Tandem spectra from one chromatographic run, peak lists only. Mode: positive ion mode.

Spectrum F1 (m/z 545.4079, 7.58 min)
487.3654 ... 8
503.3325 ... 6
543.3942 ... 17
545.4064 ... 999

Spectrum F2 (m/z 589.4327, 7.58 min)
531.3903 ... 6
547.3547 ... 10
587.4167 ... 26
589.4325 ... 999

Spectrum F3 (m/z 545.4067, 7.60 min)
133.0885 ... 6
487.3609 ... 7
503.3355 ... 8
543.3879 ... 19
545.4069 ... 999

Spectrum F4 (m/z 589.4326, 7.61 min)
547.3568 ... 12
587.4175 ... 27
589.4331 ... 999

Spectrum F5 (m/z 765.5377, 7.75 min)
762.5111 ... 6
763.4651 ... 7
763.5262 ... 8
765.5378 ... 999

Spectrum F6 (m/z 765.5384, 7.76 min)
365.1400 ... 7
763.4871 ... 6
765.5381 ... 999

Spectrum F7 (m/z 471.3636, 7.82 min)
133.1041 ... 14
229.1624 ... 13
353.2066 ... 12
383.3357 ... 22
384.3414 ... 12
413.3347 ... 21
425.3401 ... 28
426.3511 ... 19
453.3443 ... 134
454.3445 ... 52
455.3410 ... 16
468.3277 ... 21
469.2934 ... 18
469.3487 ... 62
471.3693 ... 999

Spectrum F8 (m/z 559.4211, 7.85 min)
136.0548 ... 10
277.1776 ... 11
501.3803 ... 8
515.3177 ... 12
517.3183 ... 7
523.3462 ... 7
526.3440 ... 12
534.3281 ... 7
539.3759 ... 7
553.3492 ... 7
556.3937 ... 13
557.2932 ... 14
557.3859 ... 51
559.4196 ... 999

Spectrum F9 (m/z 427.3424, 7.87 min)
107.0867 ... 17
220.9358 ... 26
425.2906 ... 21
427.3420 ... 999

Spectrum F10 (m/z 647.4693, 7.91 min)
319.1982 ... 19
335.2292 ... 17
337.1081 ... 282
338.1125 ... 37
351.2131 ... 20
395.3636 ... 18
627.0602 ... 17
644.2816 ... 17
644.4460 ... 102
645.4454 ... 123
645.9189 ... 29
647.4690 ... 999

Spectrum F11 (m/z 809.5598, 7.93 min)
89.0627 ... 10
90.0660 ... 8
133.0895 ... 9
177.1137 ... 12
337.1086 ... 20
338.1106 ... 12
365.1405 ... 13
383.3212 ... 10
495.2632 ... 8
805.6002 ... 8
806.5617 ... 14
807.4700 ... 12
807.5438 ... 26
809.5640 ... 999

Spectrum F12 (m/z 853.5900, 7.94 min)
133.0889 ... 14
233.0788 ... 10
449.3010 ... 8
849.6014 ... 8
850.5430 ... 12
850.6116 ... 14
851.4658 ... 11
851.5406 ... 16
851.5769 ... 17
853.5901 ... 999

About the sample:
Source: Homo sapiens
Instrument: impact
Study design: Fecal metabolomics of children and adolescents with type 1 diabetes compared with healthy controls. Stool extracts were analysed by untargeted LC-MS/MS, with solvent, resuspension and no-injection blanks and standard mixes as controls.
Method: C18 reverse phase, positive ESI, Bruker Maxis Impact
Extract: methanol-water (1:1)
Material: feces
Clinical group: healthy
Project: SEED Grants - - Fecal
MassIVE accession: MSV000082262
